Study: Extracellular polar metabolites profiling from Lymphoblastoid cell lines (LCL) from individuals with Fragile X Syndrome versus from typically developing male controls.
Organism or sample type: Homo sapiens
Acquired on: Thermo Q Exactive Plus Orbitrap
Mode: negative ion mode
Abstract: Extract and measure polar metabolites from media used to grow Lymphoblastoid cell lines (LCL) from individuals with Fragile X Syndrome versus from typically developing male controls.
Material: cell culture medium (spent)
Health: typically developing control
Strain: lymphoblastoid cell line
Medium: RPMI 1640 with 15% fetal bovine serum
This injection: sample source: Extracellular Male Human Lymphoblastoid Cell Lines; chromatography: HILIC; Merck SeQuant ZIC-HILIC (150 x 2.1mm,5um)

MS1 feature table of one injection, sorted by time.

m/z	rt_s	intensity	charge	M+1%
186.051	477	5.9e4	-	-
248.581	477	5.2e4	-	-
137.023	477	5.1e4	-	-
194.045	479	2.6e5	-	-
96.976	479	2.2e5	-	-
212.053	479	2.0e5	-	-
169.097	479	1.4e5	-	-
82.953	479	1.3e5	-	-
217.119	479	1.2e5	-	-
90.922	479	7.7e4	-	-
329.040	479	5.5e4	-	-
481.001	479	3.6e5	-	-
488.003	479	1.0e5	-	-
112.039	480	2.7e5	-	-
177.077	480	1.8e5	-	-
187.061	480	1.8e5	-	-
160.051	480	1.7e5	-	-
283.102	480	1.6e5	-	-
94.028	480	1.6e5	-	-
153.016	480	1.2e5	-	-
146.071	480	1.2e5	-	-
296.966	480	1.0e5	-	-
217.083	480	8.4e4	-	-
190.035	480	7.8e4	-	-
176.071	480	7.8e4	-	-
230.012	480	5.9e4	-	-
857.851	480	5.9e4	-	-
255.100	480	5.7e4	-	-
223.073	480	5.2e4	-	-
251.105	480	5.0e4	-	-
367.074	481	5.6e4	-	-
422.016	481	5.6e4	-	-
134.035	482	4.1e5	-	-
82.028	482	3.9e5	-	-
171.067	482	3.8e5	-	-
130.040	482	3.7e5	-	-
81.044	482	3.5e5	-	-
82.040	482	3.2e5	-	-
133.051	482	3.1e5	-	-
123.055	482	3.0e5	-	-
108.019	482	2.7e5	-	-
107.024	482	2.6e5	-	-
150.066	482	2.6e5	-	-
175.062	482	2.5e5	-	-
93.008	482	2.1e5	-	-
202.073	482	2.1e5	-	-
84.008	482	2.1e5	-	-
162.066	482	2.1e5	-	-
283.091	482	1.8e5	-	-
198.078	482	1.7e5	-	-
317.025	482	1.7e5	1	12
144.056	482	1.5e5	-	-
146.035	482	1.4e5	-	-
173.046	482	1.4e5	-	-
138.066	482	1.3e5	-	-
190.073	482	1.2e5	-	-
116.024	482	1.2e5	-	-
135.055	482	1.2e5	-	-
216.089	482	1.2e5	-	-
158.046	482	1.1e5	-	-
200.093	482	1.1e5	-	-
201.077	482	1.1e5	-	-
213.089	482	1.1e5	-	-
133.059	482	1.0e5	-	-
213.078	482	9.4e4	-	-
163.049	482	9.3e4	-	-
224.054	482	9.1e4	-	-
277.033	482	8.1e4	-	-
156.056	482	7.6e4	-	-
226.073	482	6.8e4	-	-
183.067	482	6.7e4	-	-
222.062	482	6.7e4	-	-
239.023	482	5.8e4	-	-
299.098	482	5.5e4	-	-
364.094	482	5.5e4	-	-
231.006	482	5.3e4	-	-
367.124	482	1.4e5	-	-
283.114	482	1.3e5	-	-
484.999	483	4.2e5	-	-
162.076	483	3.4e5	-	-
93.044	483	1.0e5	-	-
118.932	483	7.7e4	-	-
238.127	483	7.7e4	-	-
180.066	483	7.4e4	-	-
224.065	483	5.7e4	-	-
249.056	483	4.9e4	-	-
326.188	483	1.7e5	1	21
261.979	483	1.5e5	-	-
328.117	483	9.7e4	-	-
221.104	483	4.9e4	-	-
490.005	483	4.6e4	-	-
171.005	485	4.5e5	-	-
484.000	485	4.0e5	-	-
339.200	485	2.3e5	-	-
401.076	485	1.9e5	1	21
151.983	485	1.7e5	-	-
365.090	485	1.7e5	-	-
318.096	485	1.5e5	-	-
141.016	485	1.4e5	-	-
334.126	485	1.3e5	-	-
